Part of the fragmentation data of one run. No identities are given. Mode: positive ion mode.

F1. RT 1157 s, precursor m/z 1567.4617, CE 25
81.070   999
93.070   241
95.086   817
107.086   356
109.101   658
121.101   513
123.117   370
135.117   361
149.132   485
163.148   270

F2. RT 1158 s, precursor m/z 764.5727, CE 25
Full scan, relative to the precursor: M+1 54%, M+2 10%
102.128   999
623.502   254

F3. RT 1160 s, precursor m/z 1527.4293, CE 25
81.070   999
93.070   245
95.086   822
107.086   341
109.101   626
121.101   519
123.117   398
135.117   364
149.132   480
163.148   270

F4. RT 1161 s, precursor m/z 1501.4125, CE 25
81.070   999
93.070   252
95.086   857
107.086   372
109.101   682
121.101   480
123.117   402
135.117   373
149.132   487
163.148   279

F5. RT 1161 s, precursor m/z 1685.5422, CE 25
81.070   999
93.070   294
95.086   807
107.086   343
109.101   610
121.101   521
123.117   358
135.117   347
149.132   457
163.148   269

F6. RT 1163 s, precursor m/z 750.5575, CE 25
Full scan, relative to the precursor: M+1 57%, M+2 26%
88.112   999

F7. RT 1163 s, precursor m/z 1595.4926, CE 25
81.070   999
93.070   267
95.086   826
107.086   380
109.101   658
121.101   503
123.117   396
135.117   367
149.132   479
163.148   277

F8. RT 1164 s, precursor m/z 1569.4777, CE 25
81.070   999
93.070   265
95.086   851
107.086   373
109.101   633
121.101   490
123.117   371
135.117   355
149.132   464
163.148   269

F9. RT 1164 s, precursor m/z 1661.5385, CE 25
81.070   999
93.070   278
95.086   792
107.086   387
109.101   626
121.101   493
123.117   363
135.117   367
149.132   468
163.148   263

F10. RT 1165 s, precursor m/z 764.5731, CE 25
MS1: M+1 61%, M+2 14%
102.128   999
623.502   228

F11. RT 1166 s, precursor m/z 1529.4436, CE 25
81.070   999
93.070   262
95.086   821
107.086   366
109.101   650
121.101   521
123.117   430
135.117   390
149.132   511
163.148   300

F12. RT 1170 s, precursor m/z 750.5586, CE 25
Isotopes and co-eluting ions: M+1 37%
88.112   999

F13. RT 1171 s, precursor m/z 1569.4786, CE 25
81.070   999
93.070   240
95.086   806
107.086   337
109.101   673
121.101   479
123.117   366
135.117   347
149.132   420
163.148   255

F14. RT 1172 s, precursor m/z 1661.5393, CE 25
81.070   999
93.070   254
95.086   769
107.086   357
109.101   609
121.101   441
123.117   333
135.117   346
149.132   418
163.148   250

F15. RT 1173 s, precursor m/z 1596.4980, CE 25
81.070   999
93.070   261
95.086   815
107.086   371
109.101   653
121.101   466
123.117   370
135.117   360
149.132   471
163.148   248

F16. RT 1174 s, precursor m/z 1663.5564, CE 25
81.070   999
93.070   289
95.086   796
107.086   381
109.101   637
121.101   479
123.117   350
135.117   350
149.132   473
163.148   255

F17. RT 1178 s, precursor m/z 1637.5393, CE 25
81.070   999
93.070   258
95.086   862
107.086   360
109.101   650
121.101   510
123.117   383
135.117   368
149.132   475
163.148   273

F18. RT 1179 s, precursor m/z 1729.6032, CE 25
81.070   999
93.070   284
95.086   821
107.086   346
109.101   604
121.101   472
123.117   340
135.116   367
149.132   404
163.148   258

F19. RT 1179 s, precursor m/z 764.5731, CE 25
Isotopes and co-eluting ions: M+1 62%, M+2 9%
102.128   999
623.503   227

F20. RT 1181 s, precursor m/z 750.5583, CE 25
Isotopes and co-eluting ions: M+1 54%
88.112   999

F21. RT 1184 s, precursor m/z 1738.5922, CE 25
577.517   816
579.532   999
580.541   213
605.549   545
877.727   156
878.719   189
879.738   177
880.743   133
881.754   149
882.757   140

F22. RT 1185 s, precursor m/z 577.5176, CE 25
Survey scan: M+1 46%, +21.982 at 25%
81.070   142
83.086   127
85.101   82
95.086   197
97.101   89
109.101   121
135.117   64
239.236   69
265.251   76
577.517   999

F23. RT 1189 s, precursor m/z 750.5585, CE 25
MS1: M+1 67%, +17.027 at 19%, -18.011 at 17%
88.112   999
477.358   36

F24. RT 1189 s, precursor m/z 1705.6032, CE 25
81.070   999
93.070   246
95.086   891
107.086   328
109.101   615
121.101   552
123.117   368
135.117   321
149.132   403
163.148   266

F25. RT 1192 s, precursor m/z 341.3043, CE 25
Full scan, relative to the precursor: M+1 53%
81.071   125
85.102   129
95.086   185
97.102   132
109.102   114
111.117   87
123.117   83
299.259   134
301.223   111
341.305   999

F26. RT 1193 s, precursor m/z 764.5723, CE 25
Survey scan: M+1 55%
102.128   999
623.502   231

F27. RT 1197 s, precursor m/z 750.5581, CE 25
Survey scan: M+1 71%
88.112   999

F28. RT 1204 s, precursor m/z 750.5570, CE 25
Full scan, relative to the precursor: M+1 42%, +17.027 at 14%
88.112   999
301.222   34

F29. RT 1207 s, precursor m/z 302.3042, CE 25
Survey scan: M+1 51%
88.076   15
166.168   13
190.057   13
302.304   999

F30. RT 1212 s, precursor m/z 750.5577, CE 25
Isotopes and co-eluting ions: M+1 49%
88.112   999

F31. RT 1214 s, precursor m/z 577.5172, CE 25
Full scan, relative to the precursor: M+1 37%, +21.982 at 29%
81.070   139
83.086   133
85.101   83
95.086   215
97.101   102
109.101   126
121.101   63
135.116   66
265.252   79
577.516   999

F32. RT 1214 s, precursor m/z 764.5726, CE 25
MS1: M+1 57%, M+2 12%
102.128   999
623.502   232

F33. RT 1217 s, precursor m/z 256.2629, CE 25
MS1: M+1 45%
88.076   25
95.086   11
102.091   15
116.107   10
214.760   8
227.808   24
256.263   999

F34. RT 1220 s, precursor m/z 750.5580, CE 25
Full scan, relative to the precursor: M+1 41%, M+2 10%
88.112   999
301.223   37

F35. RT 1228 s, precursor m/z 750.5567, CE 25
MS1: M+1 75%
88.112   999
102.128   31
184.073   35
575.501   32

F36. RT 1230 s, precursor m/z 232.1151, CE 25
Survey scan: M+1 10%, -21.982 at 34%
232.060   43
232.115   999
232.169   15

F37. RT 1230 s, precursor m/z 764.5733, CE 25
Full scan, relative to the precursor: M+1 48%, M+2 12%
102.128   999
623.502   262

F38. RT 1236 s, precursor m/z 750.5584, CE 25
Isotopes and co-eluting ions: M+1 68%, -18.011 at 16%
88.112   999
477.359   50
575.503   37

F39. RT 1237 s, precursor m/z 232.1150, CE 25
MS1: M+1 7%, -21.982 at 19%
232.062   27
232.115   999
232.170   13

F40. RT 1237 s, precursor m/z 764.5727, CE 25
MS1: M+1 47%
95.085   35
102.128   999
109.101   33
491.368   37
575.498   36
623.502   353

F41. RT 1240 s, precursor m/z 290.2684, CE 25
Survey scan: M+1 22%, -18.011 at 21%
140.965   22
242.247   137
290.268   999

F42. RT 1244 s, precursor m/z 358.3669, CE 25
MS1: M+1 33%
89.433   32
225.691   32
301.244   63
358.367   999

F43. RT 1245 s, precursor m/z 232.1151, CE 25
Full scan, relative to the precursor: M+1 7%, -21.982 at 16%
232.060   15
232.115   999
232.169   11

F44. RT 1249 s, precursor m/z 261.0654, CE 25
81.070   538
243.210   999
253.053   478

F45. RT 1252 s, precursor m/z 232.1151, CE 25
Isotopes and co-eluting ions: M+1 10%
232.060   17
232.115   999
232.170   21

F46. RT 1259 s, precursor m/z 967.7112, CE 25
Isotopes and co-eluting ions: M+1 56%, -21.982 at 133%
88.113   192
89.108   72
184.074   82
213.000   65
278.295   71
301.226   187
484.339   73
967.707   999

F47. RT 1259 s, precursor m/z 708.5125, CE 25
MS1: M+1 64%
184.073   315
301.224   163
439.202   137
495.265   881
551.327   982
575.503   56
607.287   78
607.391   999
646.500   52
663.453   622

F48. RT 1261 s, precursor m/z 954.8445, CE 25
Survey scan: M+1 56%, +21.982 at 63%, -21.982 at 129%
81.070   809
95.086   956
102.128   999
135.116   395
184.074   888
203.180   419
293.209   639
301.221   410
629.474   538
655.558   549

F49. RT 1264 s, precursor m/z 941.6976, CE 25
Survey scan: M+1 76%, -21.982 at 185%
81.070   40
84.911   36
95.086   39
184.073   60
277.215   36
301.239   58
602.519   35
614.491   36
616.496   47
941.699   999

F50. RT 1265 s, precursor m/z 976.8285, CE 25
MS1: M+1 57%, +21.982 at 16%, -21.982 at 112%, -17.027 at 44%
81.070   541
88.112   796
95.086   759
102.128   967
168.062   479
184.073   676
301.214   999
301.254   693
631.567   489
908.761   443

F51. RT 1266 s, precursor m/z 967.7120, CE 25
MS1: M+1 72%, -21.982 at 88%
88.112   113
89.107   73
184.073   55
392.204   43
866.182   51
967.714   999

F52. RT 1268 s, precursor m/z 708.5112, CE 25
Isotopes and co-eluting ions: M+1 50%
134.913   43
184.074   107
439.200   93
495.265   827
547.286   48
551.328   870
607.389   999
663.453   721

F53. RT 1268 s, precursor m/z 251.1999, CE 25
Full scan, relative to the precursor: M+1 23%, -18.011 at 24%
81.070   388
95.086   325
98.984   263
107.086   270
109.101   257
135.081   262
191.179   251
215.179   336
233.189   318
251.199   999

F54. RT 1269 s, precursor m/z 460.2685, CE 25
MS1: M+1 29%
93.094   53
119.085   999
135.080   192
150.827   49
177.867   45
281.136   87
313.216   55
313.274   92
415.209   65

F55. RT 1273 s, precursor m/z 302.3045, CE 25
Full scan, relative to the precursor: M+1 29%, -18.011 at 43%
88.076   34
249.179   37
302.304   999

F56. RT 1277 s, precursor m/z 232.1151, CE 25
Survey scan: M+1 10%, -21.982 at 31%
173.082   53
232.115   999

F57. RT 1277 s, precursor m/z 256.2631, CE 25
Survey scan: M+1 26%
81.426   27
235.751   28
256.263   999

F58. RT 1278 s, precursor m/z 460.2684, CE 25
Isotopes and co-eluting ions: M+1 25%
83.960   51
119.086   999
135.080   243
160.167   50
301.213   109
301.247   60
415.208   99

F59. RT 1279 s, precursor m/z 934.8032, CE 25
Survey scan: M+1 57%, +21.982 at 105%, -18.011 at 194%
81.070   350
102.128   999
168.053   346
274.904   318
301.211   475
360.825   305
364.451   362
446.109   339
575.499   324
651.459   324

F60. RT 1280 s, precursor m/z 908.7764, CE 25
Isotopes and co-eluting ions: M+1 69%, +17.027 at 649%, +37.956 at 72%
184.074   44
199.146   34
235.741   31
309.289   32
505.677   34
604.534   50
652.467   32
908.769   999

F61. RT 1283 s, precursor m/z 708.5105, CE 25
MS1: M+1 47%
145.993   62
184.073   59
301.216   168
435.309   62
439.206   60
495.265   903
551.327   999
578.791   56
607.389   903
663.451   594

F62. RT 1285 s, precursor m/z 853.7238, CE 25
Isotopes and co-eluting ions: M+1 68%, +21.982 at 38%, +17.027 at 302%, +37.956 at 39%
94.856   39
184.074   59
301.241   31
551.503   33
552.511   23
575.504   52
579.528   44
580.539   42
597.484   131
853.725   999

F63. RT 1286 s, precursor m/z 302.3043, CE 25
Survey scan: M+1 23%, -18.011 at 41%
110.941   36
111.092   30
119.858   27
133.120   31
267.196   32
302.304   999

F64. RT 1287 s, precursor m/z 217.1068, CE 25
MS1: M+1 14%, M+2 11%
83.049   58
85.065   56
89.060   70
111.044   317
129.054   99
133.101   48
155.070   602
173.081   639
199.095   72
217.105   999

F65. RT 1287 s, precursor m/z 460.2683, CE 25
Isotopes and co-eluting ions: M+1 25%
119.086   999
135.080   214
168.042   53
252.739   55
301.228   130
313.272   83
415.207   73
425.325   87

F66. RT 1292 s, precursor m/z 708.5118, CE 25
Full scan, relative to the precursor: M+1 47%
100.968   87
110.937   100
439.199   133
495.264   947
520.305   83
551.328   934
575.505   108
584.754   86
607.389   999
663.456   807

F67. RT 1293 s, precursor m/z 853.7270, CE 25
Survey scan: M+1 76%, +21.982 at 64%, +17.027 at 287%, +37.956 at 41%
94.856   41
184.074   58
551.506   37
552.507   32
573.483   38
575.506   65
579.528   54
580.530   34
597.484   117
853.724   999

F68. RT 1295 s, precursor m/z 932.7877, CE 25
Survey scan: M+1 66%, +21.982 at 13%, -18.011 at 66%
102.128   901
130.870   337
293.209   999
301.235   486
324.782   317
469.441   350
542.386   371
741.619   348
758.928   340
865.135   349

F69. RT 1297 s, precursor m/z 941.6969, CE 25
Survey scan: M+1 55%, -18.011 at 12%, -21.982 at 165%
77.025   272
301.216   999
455.984   315

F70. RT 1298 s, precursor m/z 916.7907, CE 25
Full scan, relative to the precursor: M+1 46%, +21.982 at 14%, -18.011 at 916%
81.070   532
105.136   422
184.073   516
204.236   431
277.215   999
589.482   549
603.528   650
615.500   693
617.522   470
847.526   448

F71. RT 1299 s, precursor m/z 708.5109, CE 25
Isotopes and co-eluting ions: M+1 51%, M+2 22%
93.990   63
134.899   62
229.849   129
235.066   65
265.126   63
317.749   70
495.264   730
551.325   899
607.390   999
663.453   602

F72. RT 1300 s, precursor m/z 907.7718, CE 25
239.095   32
293.210   28
333.202   35
359.027   46
603.529   36
619.875   29
625.510   99
907.769   999

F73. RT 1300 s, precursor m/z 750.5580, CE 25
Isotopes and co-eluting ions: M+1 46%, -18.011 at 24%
88.112   999
184.074   108
254.281   83
291.124   87
301.236   87
453.352   137
477.354   84

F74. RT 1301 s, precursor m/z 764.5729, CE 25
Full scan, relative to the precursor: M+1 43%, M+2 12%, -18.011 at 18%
83.086   43
95.085   41
102.128   999
109.101   41
157.952   39
184.072   53
467.371   91
491.374   94
575.499   84
623.502   640

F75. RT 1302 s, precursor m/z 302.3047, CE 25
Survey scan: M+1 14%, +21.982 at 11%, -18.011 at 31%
245.992   41
302.304   999

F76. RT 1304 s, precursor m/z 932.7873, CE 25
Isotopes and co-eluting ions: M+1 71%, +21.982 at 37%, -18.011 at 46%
81.070   353
85.958   284
102.128   999
110.946   357
293.211   858
301.234   499
318.737   331
577.513   666
631.494   422
730.892   290

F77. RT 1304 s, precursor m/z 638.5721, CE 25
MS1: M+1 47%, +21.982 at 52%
81.070   226
168.055   255
184.073   451
255.105   193
333.248   189
337.272   565
339.287   464
341.302   515
355.184   207
603.532   999

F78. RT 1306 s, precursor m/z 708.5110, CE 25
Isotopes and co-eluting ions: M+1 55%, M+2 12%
171.150   75
189.141   72
229.200   89
495.265   840
517.755   69
551.326   909
551.584   79
575.501   75
607.389   999
663.452   721

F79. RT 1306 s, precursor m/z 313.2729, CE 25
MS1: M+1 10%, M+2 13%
81.070   116
83.086   119
85.101   94
95.086   156
97.101   102
109.101   71
123.117   81
229.851   90
271.225   104
313.272   999

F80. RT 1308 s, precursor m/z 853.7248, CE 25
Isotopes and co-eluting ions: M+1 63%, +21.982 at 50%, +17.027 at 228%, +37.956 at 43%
94.856   36
95.086   31
144.895   30
184.074   44
228.963   44
575.503   52
579.530   60
580.534   63
597.489   114
853.723   999

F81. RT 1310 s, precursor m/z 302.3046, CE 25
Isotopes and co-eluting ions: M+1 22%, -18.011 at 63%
110.938   36
144.904   33
232.800   27
233.086   30
302.304   999

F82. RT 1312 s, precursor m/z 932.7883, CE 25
102.128   999
134.874   456
293.209   607
301.237   670
546.477   413

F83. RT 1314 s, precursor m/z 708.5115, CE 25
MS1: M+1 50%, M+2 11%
122.165   50
168.066   59
173.070   55
184.073   213
214.150   54
308.688   49
495.264   833
551.327   999
607.389   951
663.453   779

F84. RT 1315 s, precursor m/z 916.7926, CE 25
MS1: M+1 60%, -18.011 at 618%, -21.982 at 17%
301.203   853
301.242   999
463.108   439
689.901   516

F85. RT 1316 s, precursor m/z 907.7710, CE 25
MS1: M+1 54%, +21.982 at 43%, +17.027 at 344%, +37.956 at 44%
100.861   43
100.868   30
106.001   31
333.202   31
355.068   35
565.120   33
603.532   56
606.551   44
625.511   74
907.771   999

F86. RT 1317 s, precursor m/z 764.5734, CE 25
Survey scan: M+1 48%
81.070   39
102.128   999
109.101   42
301.244   69
467.371   79
491.371   114
575.502   70
623.503   316

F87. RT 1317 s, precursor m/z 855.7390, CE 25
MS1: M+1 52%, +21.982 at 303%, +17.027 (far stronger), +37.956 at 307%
95.079   50
184.073   73
189.830   37
283.158   40
418.756   40
577.513   65
599.497   115
855.740   999

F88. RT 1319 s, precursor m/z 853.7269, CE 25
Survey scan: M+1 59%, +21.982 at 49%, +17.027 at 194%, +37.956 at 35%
94.856   32
184.074   46
301.217   64
551.501   41
573.485   42
575.505   67
579.524   52
580.540   58
597.482   113
853.724   999

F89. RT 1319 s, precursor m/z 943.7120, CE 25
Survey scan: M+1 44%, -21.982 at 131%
88.112   317
144.908   139
152.127   142
226.884   294
262.254   143
301.216   181
839.202   146
862.123   156
915.798   151
943.719   999

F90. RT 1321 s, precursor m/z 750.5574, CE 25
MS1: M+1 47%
88.112   999
199.203   83
313.768   74
477.358   135
575.497   121

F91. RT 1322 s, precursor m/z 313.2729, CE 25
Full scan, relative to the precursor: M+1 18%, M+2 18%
81.070   136
85.101   105
95.086   150
97.101   86
109.101   122
110.952   70
123.117   81
217.194   79
271.225   169
313.272   999

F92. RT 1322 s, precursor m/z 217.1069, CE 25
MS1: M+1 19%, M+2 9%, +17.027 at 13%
83.049   45
89.060   41
101.060   52
111.044   262
129.054   101
133.101   29
155.070   524
173.081   551
199.095   77
217.105   999

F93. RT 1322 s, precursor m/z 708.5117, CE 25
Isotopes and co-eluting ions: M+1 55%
151.872   77
156.123   76
301.236   222
495.266   796
551.327   959
607.390   999
663.454   668

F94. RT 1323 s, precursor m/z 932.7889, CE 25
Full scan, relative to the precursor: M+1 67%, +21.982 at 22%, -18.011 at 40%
102.128   940
301.241   999
923.134   328

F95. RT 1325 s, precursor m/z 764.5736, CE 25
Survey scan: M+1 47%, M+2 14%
95.086   40
102.128   999
110.945   40
111.889   40
301.205   72
301.241   92
467.374   43
491.370   101
575.501   82
623.505   318

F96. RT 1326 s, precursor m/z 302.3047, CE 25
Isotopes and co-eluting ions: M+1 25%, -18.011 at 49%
106.143   25
107.962   30
110.939   26
302.304   999

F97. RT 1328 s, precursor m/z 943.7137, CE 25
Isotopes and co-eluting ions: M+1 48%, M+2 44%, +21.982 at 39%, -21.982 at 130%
88.112   306
144.906   148
164.061   152
227.151   377
241.005   138
301.222   177
331.170   124
831.135   131
943.721   999

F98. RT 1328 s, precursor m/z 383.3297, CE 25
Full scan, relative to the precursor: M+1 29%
78.047   15
81.070   30
109.101   20
144.908   18
157.100   16
203.975   14
301.229   19
336.891   20
363.025   16
383.329   999

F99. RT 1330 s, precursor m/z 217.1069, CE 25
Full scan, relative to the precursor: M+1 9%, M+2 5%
80.948   45
83.049   40
89.060   58
101.060   49
111.044   269
129.055   134
155.070   556
173.081   727
199.096   78
217.105   999

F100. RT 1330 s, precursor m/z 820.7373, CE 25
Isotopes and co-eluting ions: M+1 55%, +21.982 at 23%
81.070   252
184.074   710
198.089   197
228.115   197
301.235   185
521.454   259
523.471   742
547.469   999
549.486   344
575.500   869

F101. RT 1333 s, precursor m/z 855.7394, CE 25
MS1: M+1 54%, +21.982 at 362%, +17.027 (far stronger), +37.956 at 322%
95.079   45
95.085   47
184.073   59
318.951   37
528.615   43
563.684   40
573.481   49
599.497   169
734.966   41
855.739   999

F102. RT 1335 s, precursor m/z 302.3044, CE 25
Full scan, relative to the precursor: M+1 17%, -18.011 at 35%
83.950   27
150.964   34
163.177   30
284.043   31
302.304   999

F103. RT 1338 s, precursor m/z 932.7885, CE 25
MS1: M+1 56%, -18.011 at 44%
78.959   451
102.128   616
103.935   338
293.210   577
301.214   999
301.249   645
621.171   387

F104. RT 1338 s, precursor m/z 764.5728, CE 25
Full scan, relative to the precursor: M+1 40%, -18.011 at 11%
95.086   40
102.128   999
109.101   42
184.073   43
301.215   65
301.252   35
467.373   76
491.370   77
575.500   79
623.502   385

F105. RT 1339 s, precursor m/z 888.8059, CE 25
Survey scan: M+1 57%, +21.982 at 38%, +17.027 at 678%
95.086   547
252.108   416
301.205   511
301.241   828
541.407   459
575.493   999
589.513   907
591.526   920
601.517   679
620.550   446

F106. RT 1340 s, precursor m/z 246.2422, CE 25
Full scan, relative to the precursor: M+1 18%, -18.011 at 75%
195.944   28
246.242   999

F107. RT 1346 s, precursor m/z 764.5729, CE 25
83.085   40
102.128   999
104.028   37
109.102   43
301.244   55
465.355   44
467.374   119
491.373   130
575.500   112
623.501   386

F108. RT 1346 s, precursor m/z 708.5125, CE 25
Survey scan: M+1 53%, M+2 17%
184.157   93
187.932   91
301.238   110
439.199   108
492.671   83
495.266   804
551.328   999
607.389   860
628.772   89
663.450   569

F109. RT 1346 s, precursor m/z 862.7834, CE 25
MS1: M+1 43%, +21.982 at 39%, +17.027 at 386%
184.073   356
195.217   340
301.229   487
437.167   290
499.911   341
563.501   913
565.516   493
575.501   974
577.511   362
589.512   999

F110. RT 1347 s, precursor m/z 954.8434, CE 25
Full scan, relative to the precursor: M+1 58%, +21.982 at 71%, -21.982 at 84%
102.128   462
227.848   999
654.816   472
705.710   473
796.703   507

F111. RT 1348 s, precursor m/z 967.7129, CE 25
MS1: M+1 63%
88.112   323
211.000   213
268.815   260
410.152   238
533.241   263
804.746   287
967.714   999

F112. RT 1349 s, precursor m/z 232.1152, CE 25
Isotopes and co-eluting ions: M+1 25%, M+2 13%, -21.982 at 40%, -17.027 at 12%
110.949   25
131.889   18
173.081   23
232.115   999

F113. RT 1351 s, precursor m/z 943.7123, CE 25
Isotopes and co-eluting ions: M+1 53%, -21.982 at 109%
301.220   416
406.808   154
524.226   166
717.295   139
943.723   999

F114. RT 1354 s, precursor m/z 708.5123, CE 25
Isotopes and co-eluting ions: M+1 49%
115.056   73
228.084   186
301.231   129
337.302   93
495.264   917
551.328   929
607.391   999
663.451   606
670.343   113

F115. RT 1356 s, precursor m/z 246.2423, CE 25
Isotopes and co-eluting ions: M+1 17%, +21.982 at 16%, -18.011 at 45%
246.111   76
246.149   66
246.183   94
246.242   999
246.265   21

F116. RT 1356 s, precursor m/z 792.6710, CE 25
95.086   623
184.074   489
280.019   258
298.200   247
301.229   231
493.386   500
575.497   387
603.532   334
623.506   299
651.534   999

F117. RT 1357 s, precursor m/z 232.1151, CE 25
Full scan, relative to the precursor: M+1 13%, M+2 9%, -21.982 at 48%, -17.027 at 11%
144.906   22
232.115   999

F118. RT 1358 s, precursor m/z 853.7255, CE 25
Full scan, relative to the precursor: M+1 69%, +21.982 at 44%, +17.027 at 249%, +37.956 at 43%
94.856   36
95.086   24
301.222   70
552.509   43
573.485   29
575.506   64
579.521   52
580.532   44
597.486   90
853.724   999

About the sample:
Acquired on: Thermo Q Exactive Plus Orbitrap
Method: positive mode, reversed phase C18
Run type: pooled QC
Run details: material: Liver; chromatography: Reversed phase; ACQUITY UPLC CSH C18 (100 x 2.1mm,1.7um)
Dataset: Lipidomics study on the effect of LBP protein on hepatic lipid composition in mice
